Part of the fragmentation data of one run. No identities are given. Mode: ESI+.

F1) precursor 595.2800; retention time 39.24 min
322.0888 ... 19
521.5545 ... 2
531.6707 ... 2
534.7213 ... 2
535.6868 ... 2
536.6710 ... 2
537.6137 ... 4
539.5439 ... 8
549.7421 ... 3
550.6631 ... 2
559.5960 ... 3
576.6616 ... 19
578.1761 ... 100

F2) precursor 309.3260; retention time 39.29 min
109.1273 ... 100
111.1415 ... 69
113.1055 ... 16
123.1315 ... 95
137.1247 ... 48
139.1339 ... 15
153.1751 ... 16
166.1542 ... 11
197.2381 ... 10
201.9853 ... 9
251.1626 ... 20
267.3254 ... 20
273.2934 ... 37

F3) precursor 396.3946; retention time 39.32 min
112.1272 ... 11
123.1409 ... 8
154.1783 ... 7
157.1880 ... 18
239.2678 ... 10
267.0175 ... 7
270.2270 ... 15
280.7727 ... 7
285.3235 ... 7
299.3585 ... 7
323.3962 ... 18
353.2942 ... 10
361.4219 ... 16
363.4416 ... 7
364.6586 ... 39
379.4125 ... 100
388.3706 ... 10

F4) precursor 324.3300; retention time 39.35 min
123.0701 ... 30
134.9727 ... 18
152.1919 ... 17
184.1815 ... 18
210.1751 ... 9
210.8088 ... 10
239.1862 ... 28
248.2303 ... 19
271.3418 ... 8
282.3513 ... 26
305.9109 ... 100
307.3601 ... 31

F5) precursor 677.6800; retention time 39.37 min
100.8632 ... 6
106.1357 ... 6
108.9981 ... 5
111.0414 ... 5
131.1603 ... 6
146.9819 ... 10
184.0732 ... 21
201.0909 ... 100
238.2866 ... 6
425.1877 ... 6
425.7057 ... 6
553.3879 ... 48
565.3123 ... 10
575.8618 ... 7
621.3840 ... 11
659.3842 ... 11

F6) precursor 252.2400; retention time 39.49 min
140.1819 ... 100
140.8674 ... 2
153.8554 ... 16
155.1924 ... 36
196.1299 ... 4

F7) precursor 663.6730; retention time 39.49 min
103.9283 ... 2
107.9859 ... 2
147.0990 ... 2
184.0736 ... 7
189.1981 ... 3
208.1706 ... 2
223.1310 ... 2
259.8675 ... 2
362.7712 ... 2
383.3413 ... 2
387.7233 ... 2
439.2044 ... 14
495.2656 ... 100
551.3293 ... 89
607.3962 ... 21
645.4167 ... 3
645.5655 ... 3

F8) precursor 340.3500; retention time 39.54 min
97.1117 ... 54
109.1332 ... 41
123.1448 ... 35
125.1024 ... 35
128.1636 ... 42
164.1971 ... 70
185.2228 ... 70
321.6650 ... 100

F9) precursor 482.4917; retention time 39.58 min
139.1495 ... 4
169.1761 ... 32
283.3260 ... 8
294.3598 ... 6
340.3936 ... 5
356.3587 ... 4
421.5164 ... 5
422.4961 ... 10
424.5119 ... 28
426.4635 ... 14
427.2885 ... 9
429.5033 ... 4
436.8568 ... 19
438.8753 ... 7
447.5122 ... 12
450.6521 ... 5
452.7660 ... 5
465.4971 ... 100

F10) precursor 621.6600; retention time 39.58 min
109.0941 ... 42
112.0100 ... 50
140.1441 ... 95
181.0833 ... 70
183.0614 ... 68
201.9014 ... 47
255.1214 ... 55
281.2716 ... 48
354.2072 ... 61
403.9680 ... 44
445.9675 ... 48
536.3293 ... 53
538.8693 ... 46
561.4930 ... 99
603.3586 ... 100

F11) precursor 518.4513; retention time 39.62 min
291.3423 ... 6
406.4873 ... 100
407.3053 ... 8
473.5015 ... 20
500.6577 ... 9

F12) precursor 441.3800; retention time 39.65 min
315.2683 ... 21
381.3981 ... 21
385.3989 ... 33
396.4472 ... 21
422.5043 ... 48
423.5185 ... 100
424.5020 ... 39

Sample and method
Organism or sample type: Homo sapiens
Mass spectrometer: LTQ Orbitrap Velos
Method: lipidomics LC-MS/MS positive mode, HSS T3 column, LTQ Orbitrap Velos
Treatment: icMERS-CoV infection
Material: primary human airway epithelial cells
Time: 12 h
Data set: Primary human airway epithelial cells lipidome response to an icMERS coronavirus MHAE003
